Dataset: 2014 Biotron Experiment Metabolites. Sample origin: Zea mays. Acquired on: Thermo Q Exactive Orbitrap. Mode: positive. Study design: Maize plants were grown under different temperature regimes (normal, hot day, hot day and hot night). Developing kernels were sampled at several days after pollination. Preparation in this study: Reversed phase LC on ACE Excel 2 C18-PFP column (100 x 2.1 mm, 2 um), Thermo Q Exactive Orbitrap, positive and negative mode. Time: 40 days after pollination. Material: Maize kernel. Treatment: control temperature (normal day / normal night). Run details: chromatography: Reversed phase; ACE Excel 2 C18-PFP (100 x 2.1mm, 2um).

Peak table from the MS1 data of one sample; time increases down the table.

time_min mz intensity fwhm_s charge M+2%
0.09 87.005 4.6e5 1 - -
0.09 105.521 4.5e5 2 - -
0.09 122.965 4.4e5 2 - -
0.09 120.026 4.3e5 3 - -
0.09 77.501 4.1e5 1 - -
0.09 108.016 3.9e5 2 - -
0.09 242.022 3.3e5 2 - -
0.09 98.492 3.2e5 2 - -
0.09 112.967 8.7e5 2 - -
0.09 276.897 8.5e5 1 - -
0.09 127.039 7.2e5 37 - -
0.09 142.959 5.6e5 2 - -
0.09 138.495 5.2e5 2 - -
0.09 304.892 5.1e5 1 - -
0.09 172.957 5.0e5 2 - -
0.09 193.930 4.2e5 1 - -
0.09 299.913 3.1e5 2 - -
0.09 267.902 2.4e5 1 - -
0.09 145.954 2.3e5 2 - -
0.09 101.509 2.3e5 2 - -
0.09 88.040 2.1e5 37 - -
0.09 103.033 2.0e5 2 - -
0.09 174.954 1.8e5 2 - -
0.09 177.980 1.8e5 1 - -
0.09 197.993 1.7e5 2 - -
0.09 95.045 1.4e5 2 - -
0.10 147.031 5.4e5 8 - -
0.10 130.967 4.8e5 5 - -
0.10 167.999 3.8e5 2 - -
0.10 116.525 3.7e5 2 - -
0.10 190.993 3.2e5 5 - -
0.10 100.076 3.0e5 12 - -
0.10 128.071 3.0e5 34 - -
0.10 126.972 2.5e5 2 - -
0.10 124.040 2.3e5 2 - -
0.10 108.024 2.0e5 2 - -
0.10 193.504 1.4e5 1 - -
0.10 108.518 1.3e5 1 - -
0.10 214.004 1.2e5 2 - -
0.10 193.989 1.2e5 33 - -
0.10 196.993 1.1e5 1 - -
0.10 124.076 1.1e5 16 - -
0.10 204.087 9.7e4 7 - -
0.10 236.957 8.3e4 2 - -
0.10 168.920 7.8e4 16 - -
0.10 143.040 3.9e5 5 - -
0.10 172.977 3.5e5 5 - -
0.10 113.035 3.4e5 26 - -
0.10 178.991 3.3e5 6 - -
0.10 112.076 2.5e5 20 - -
0.10 164.994 2.2e5 5 - -
0.10 218.984 2.0e5 5 - -
0.10 156.966 1.9e5 6 - -
0.10 86.024 1.7e5 5 - -
0.10 161.003 1.5e5 3 - -
0.10 96.045 1.2e5 11 - -
0.10 135.056 1.2e5 36 - -
0.10 162.002 1.2e5 4 - -
0.10 163.998 1.1e5 3 - -
0.10 169.998 1.1e5 2 - -
0.10 136.076 1.0e5 11 - -
0.10 130.509 9.5e4 3 - -
0.10 125.035 7.8e4 6 - -
0.10 266.938 7.8e4 3 - -
0.10 168.066 7.4e4 3 - -
0.11 94.066 3.4e5 18 - -
0.11 128.107 1.1e5 22 - -
0.11 149.035 7.2e4 17 - -
0.11 186.076 1.1e5 7 - -
0.11 120.056 8.3e4 36 - -
0.11 209.004 7.9e4 9 - -
0.11 177.958 7.7e4 33 - -
0.12 113.060 7.0e5 31 - -
0.12 86.061 5.1e5 29 - -
0.12 112.040 3.2e5 22 - -
0.12 84.045 2.9e5 24 - -
0.12 108.045 2.4e5 15 - -
0.12 193.974 2.2e5 6 - -
0.12 75.056 1.5e5 11 - -
0.12 110.072 1.2e5 9 - -
0.12 126.092 1.1e5 23 - -
0.12 255.944 1.1e5 9 - -
0.12 138.055 1.0e5 2 - -
0.12 156.066 8.3e4 36 - -
0.12 76.077 7.1e4 4 - -
0.12 125.046 6.9e4 13 - -
0.13 90.977 4.7e5 34 - -
0.13 141.091 2.1e5 3 - -
0.13 80.050 1.9e5 13 - -
0.13 110.061 1.8e5 26 - -
0.13 226.951 1.5e5 32 - -
0.13 181.009 1.2e5 15 - -
0.13 137.071 9.7e4 20 - -
0.14 93.022 1.5e5 7 - -
0.14 108.081 7.5e4 17 - -
0.14 129.055 2.4e5 1 - -
0.14 138.055 8.5e4 2 - -
0.14 161.050 7.2e4 11 - -
0.14 105.045 7.2e4 15 - -
0.15 121.065 1.3e5 14 - -
0.15 120.045 1.2e5 9 - -
0.15 139.051 7.6e4 17 - -
0.15 84.082 7.5e4 25 - -
0.15 149.030 7.4e4 11 - -
0.16 97.066 2.0e5 19 - -
0.16 118.050 1.4e5 4 - -
0.16 185.023 5.8e5 12 - -
0.16 82.538 2.2e5 11 - -
0.16 97.992 1.8e5 33 - -
0.16 92.523 1.6e5 19 - -
0.16 109.065 7.1e4 36 - -
0.17 111.045 4.4e5 33 - -
0.17 99.081 2.2e5 18 - -
0.17 165.042 1.2e5 16 - -
0.17 138.055 8.7e4 1 - -
0.17 288.921 8.1e4 31 - -
0.17 90.056 3.2e5 25 - -
0.17 163.046 2.4e5 13 - -
0.17 85.066 2.1e5 19 - -
0.17 142.948 8.4e4 31 - -
0.18 99.045 5.1e5 34 - -
0.18 111.081 3.0e5 22 - -
0.18 130.008 1.5e5 33 - -
0.18 104.524 1.1e5 26 - -
0.19 129.091 7.8e5 21 1 -
0.19 176.972 5.8e5 36 - -
0.19 85.029 5.1e5 21 - -
0.19 91.028 5.1e5 33 - -
0.19 87.045 4.4e5 24 - -
0.19 113.097 1.9e5 21 - -
0.19 76.040 1.8e5 37 - -
0.19 131.071 1.3e5 32 - -
0.19 143.107 4.8e5 27 - -
0.19 158.003 2.5e5 31 - -
0.19 81.071 9.7e4 19 - -
0.20 127.076 3.8e5 33 - -
0.20 138.055 9.3e4 8 - -
0.20 91.025 9.2e4 19 - -
0.20 153.091 9.1e4 37 - -
0.20 125.060 2.1e5 36 - -
0.20 109.102 1.1e5 33 - -
0.20 101.528 8.5e4 31 - -
0.21 125.097 2.8e5 26 - -
0.22 102.056 5.7e5 33 - -
0.22 100.033 2.2e5 8 - -
0.23 220.935 1.9e5 31 - -
0.23 127.112 1.9e5 30 - -
0.23 203.034 9.1e4 24 - -
0.23 141.091 2.7e5 32 - -
0.23 132.004 1.7e5 36 - -
0.23 157.123 1.6e5 35 - -
0.23 118.050 1.5e5 32 - -
0.23 155.071 9.7e4 36 - -
0.24 139.076 1.6e5 36 - -
0.25 94.006 1.3e5 20 - -
0.26 139.112 1.2e5 30 - -
0.27 119.082 6.7e5 21 - -
0.27 114.056 4.8e5 33 - -
0.27 152.947 3.3e5 31 - -
0.27 123.081 7.4e4 35 - -
0.27 96.045 9.9e4 2 - -
0.28 117.055 2.6e5 36 - -
0.28 120.024 2.5e5 2 - -
0.28 95.086 7.1e4 27 - -
0.29 129.055 3.3e5 32 - -
0.29 123.044 1.1e5 36 - -
0.29 153.055 7.8e4 28 - -
0.30 89.035 1.6e5 36 - -
0.30 125.024 8.9e4 32 - -
0.31 177.980 3.0e5 31 - -
0.31 103.051 2.8e5 39 - -
0.31 115.039 1.9e5 36 - -
0.31 155.107 1.3e5 36 - -
0.31 195.968 1.3e5 30 - -
0.31 142.050 9.4e4 37 - -
0.31 136.076 7.6e4 4 - -
0.32 88.076 9.1e5 38 - -
0.32 130.050 1.3e5 36 - -
0.32 96.045 1.0e5 4 - -
0.33 157.993 3.2e5 31 - -
0.33 145.050 1.2e5 37 - -
0.33 168.025 1.1e5 28 - -
0.33 162.008 7.4e5 30 - -
0.33 97.029 6.8e5 28 - -
0.33 108.537 4.5e5 16 - -
0.33 82.027 2.8e5 31 - -
0.33 100.033 2.6e5 24 - -
0.33 141.055 1.5e5 36 - -
0.33 148.019 1.5e5 34 - -
0.33 204.967 1.4e5 36 - -
0.33 139.039 1.0e5 34 - -
0.33 160.973 8.2e4 30 - -
0.34 171.138 7.6e4 36 - -
0.36 112.051 1.3e5 3 - -
0.36 109.029 9.5e4 36 - -
0.36 120.024 2.7e5 16 - -
0.36 103.040 1.6e5 33 - -
0.36 176.014 7.3e4 34 - -
0.38 70.013 5.2e5 27 - -
0.39 100.051 7.0e4 8 - -
0.41 112.051 1.2e5 4 - -
0.41 157.086 1.0e5 4 - -
0.41 140.030 1.4e5 26 - -
0.43 122.020 6.6e5 31 - -
0.44 102.021 1.2e5 26 - -
0.44 170.958 1.6e5 29 - -
0.44 96.045 9.0e4 20 - -
0.46 232.928 9.2e4 26 - -
0.47 90.020 7.1e4 24 - -
0.48 140.982 1.4e5 33 - -
0.49 150.014 7.0e5 32 - -
0.50 157.086 9.2e4 3 - -
0.53 81.521 3.4e5 6 - -
0.53 141.072 1.0e5 31 - -
0.53 154.993 7.8e4 21 - -
0.54 81.016 7.5e4 24 - -
0.56 141.978 2.9e5 33 - -
0.57 167.977 2.9e5 33 - -
0.58 88.526 1.4e5 25 - -
0.58 163.965 1.4e5 30 - -
0.58 134.987 1.2e5 23 - -
0.58 97.008 1.0e5 24 - -
0.58 83.022 9.4e4 24 - -
0.58 79.520 1.4e5 28 - -
0.59 125.003 1.7e5 24 - -
0.59 157.974 1.7e5 31 - -
0.59 135.946 7.0e5 24 - -
0.59 164.948 3.2e5 22 - -
0.59 181.951 1.7e5 23 - -
0.59 170.973 7.4e4 25 - -
0.60 200.947 1.1e5 18 - -
0.60 134.958 9.5e4 24 - -
0.61 153.956 5.2e5 23 - -
0.61 99.004 4.6e5 21 - -
0.61 98.985 4.4e5 25 - -
0.61 144.961 4.3e5 20 - -
0.61 81.521 2.9e5 4 - -
0.61 125.962 2.0e5 25 - -
0.61 176.981 1.7e5 18 - -
0.61 107.951 1.4e5 25 - -
0.61 194.944 1.2e5 18 - -
0.61 93.016 1.2e5 27 - -
0.61 172.952 9.6e4 21 - -
0.61 256.908 9.5e4 22 - -
0.61 187.964 8.2e4 25 - -
0.61 126.998 5.4e5 21 - -
0.61 114.972 1.9e5 24 - -
0.62 118.962 1.0e5 21 - -
0.63 163.940 3.3e5 23 - -
0.63 101.000 2.8e5 21 - -
0.63 138.986 1.7e5 34 - -
0.63 147.162 8.4e4 3 - -
0.63 248.090 8.3e4 2 - -
0.64 160.181 2.1e5 6 - -
0.64 204.957 1.0e5 5 - -
0.64 119.010 9.5e4 21 - -
0.64 112.113 8.8e4 5 - -
0.65 207.986 3.3e5 4 - -
0.65 83.537 3.2e5 3 - -
0.65 83.038 2.7e5 3 - -
0.65 263.946 2.0e5 3 - -
0.65 115.970 1.7e5 19 - -
0.65 179.991 1.7e5 4 - -
0.65 156.975 1.5e5 4 - -
0.65 214.932 1.3e5 4 - -
0.65 149.023 1.2e5 3 - -
0.65 160.993 9.3e4 3 - -
0.65 172.009 9.1e4 3 - -
0.65 141.051 9.0e4 3 - -
0.65 192.062 8.8e4 3 - -
0.65 272.942 8.7e4 3 - -
0.65 198.001 8.5e4 4 - -
0.65 354.910 7.6e4 3 - -
0.66 100.025 1.0e6 3 1 14
0.66 152.010 9.1e5 3 1 25
0.66 187.056 8.3e5 3 1 14
0.66 200.973 6.9e5 3 1 24
0.66 155.030 6.5e5 3 1 13
0.66 114.004 6.1e5 3 1 13
0.66 184.970 5.9e5 4 1 12
0.66 192.984 5.9e5 3 1 32
0.66 260.010 5.3e5 2 1 28
0.66 142.035 4.9e5 3 - -
0.66 170.046 4.9e5 3 1 -
0.66 157.015 4.5e5 3 - -
0.66 147.014 4.3e5 3 - -
0.66 118.035 4.1e5 3 - -
0.66 169.960 3.5e5 3 - -
0.66 119.019 3.0e5 3 - -
0.66 240.930 2.8e5 3 1 -
0.66 170.030 2.6e5 3 - -
0.66 170.041 2.2e5 4 - -
0.66 286.958 2.1e5 2 - -
0.66 165.025 2.1e5 4 - -
0.66 216.000 2.1e5 3 1 38
0.66 190.979 1.9e5 4 - -
0.66 249.926 1.9e5 3 - -
0.66 232.922 1.7e5 3 - -
0.66 150.025 1.7e5 4 - -
0.66 270.955 1.7e5 3 - -
0.66 160.045 1.6e5 3 - -
0.66 288.955 1.6e5 3 - -
0.66 235.952 1.6e5 3 - -
0.66 83.039 1.5e5 3 - -
0.66 221.931 1.5e5 3 - -
0.66 265.015 1.4e5 2 - -
0.66 237.948 1.4e5 3 - -
0.66 258.928 1.4e5 2 - -
0.66 71.030 1.3e5 3 - -
0.66 268.960 1.2e5 4 - -
0.66 244.947 1.1e5 3 - -
0.66 188.052 1.0e5 3 - -
0.66 281.944 1.0e5 2 - -
0.66 117.946 9.9e4 4 - -
0.66 250.933 9.6e4 3 - -
0.66 208.955 9.4e4 3 - -
0.66 165.051 9.4e4 2 - -
0.66 70.980 9.0e4 3 - -
0.66 135.956 8.5e4 8 - -
0.66 283.026 8.4e4 2 - -
0.66 204.928 8.3e4 4 - -
0.66 290.952 7.3e4 2 - -
0.66 272.952 7.2e4 2 - -
0.66 287.959 7.2e4 2 - -
0.66 120.033 7.0e4 2 - -
0.66 147.025 7.0e5 3 - -
0.66 149.953 6.5e5 4 - -
0.66 216.951 4.8e5 4 1 13
0.66 151.950 4.0e5 3 1 69
0.66 202.980 3.8e5 4 - -
0.66 82.015 2.3e5 3 - -
0.66 94.046 2.3e5 3 - -
0.66 171.959 2.3e5 3 - -
0.66 212.936 2.2e5 4 - -
0.66 154.980 1.7e5 5 - -
0.66 91.543 1.7e5 3 - -
0.66 158.972 1.6e5 11 - -
0.66 192.977 1.5e5 3 - -
0.66 173.041 1.4e5 3 - -
0.66 174.985 1.3e5 4 - -
0.66 157.086 1.1e5 53 - -
0.66 182.962 1.1e5 3 - -
0.66 161.030 1.0e5 3 - -
0.66 188.040 1.0e5 3 - -
0.66 261.005 9.8e4 2 - -
0.66 129.981 9.1e4 27 - -
0.66 283.941 8.6e4 2 - -
0.66 214.979 8.4e4 3 - -
0.66 116.948 8.2e4 18 - -
0.66 73.532 8.0e4 2 - -
0.66 108.045 7.9e4 18 - -
0.66 81.015 7.9e4 24 - -
0.66 222.978 7.8e4 2 - -
0.66 181.988 7.1e4 4 - -
0.66 232.942 6.9e4 3 - -
0.67 72.082 8.3e5 3 - -
0.67 167.963 5.3e5 3 - -
0.67 144.947 4.2e5 3 - -
0.67 161.970 3.6e5 30 - -
0.67 113.024 3.4e5 30 - -
0.67 234.961 3.4e5 4 1 15
0.67 255.938 2.5e5 3 - -
0.67 126.937 2.3e5 3 - -
0.67 166.986 2.0e5 14 - -
0.67 257.977 1.8e5 4 - -
0.67 197.041 1.8e5 4 - -
0.67 148.943 1.6e5 4 - -
0.67 217.989 1.5e5 3 - -
0.67 239.967 1.5e5 3 - -
0.67 117.967 1.4e5 19 - -
0.67 225.996 1.3e5 4 - -
0.67 157.050 1.3e5 31 - -
0.67 179.004 9.5e4 3 - -
0.67 227.944 9.4e4 4 - -
0.67 142.026 8.8e4 27 - -
0.67 130.933 8.3e4 3 - -
0.67 263.933 7.3e4 2 - -
0.67 258.941 7.1e4 3 - -
0.67 130.965 5.0e5 17 - -
0.67 70.013 4.6e5 8 - -
0.67 251.160 1.6e5 2 - -
0.67 152.998 1.5e5 20 - -
0.67 273.949 1.5e5 3 - -
0.67 194.973 1.2e5 4 - -
0.67 138.992 1.2e5 11 - -
0.67 106.993 1.1e5 24 - -
0.67 126.528 8.3e4 3 - -
0.67 160.973 7.3e4 2 - -
0.68 221.150 3.6e5 3 - -
0.68 147.989 7.0e4 31 - -
0.68 130.086 2.5e5 3 - -
0.68 133.097 2.0e5 2 - -
0.69 284.934 1.4e5 1 - -
0.69 282.901 8.3e4 1 - -
0.69 288.919 6.9e4 1 - -
0.70 220.931 1.6e5 2 - -
0.70 350.885 1.1e5 1 - -
0.70 304.893 3.5e5 2 1 28
0.70 388.854 1.8e5 2 1 36
0.70 168.921 1.8e5 4 - -
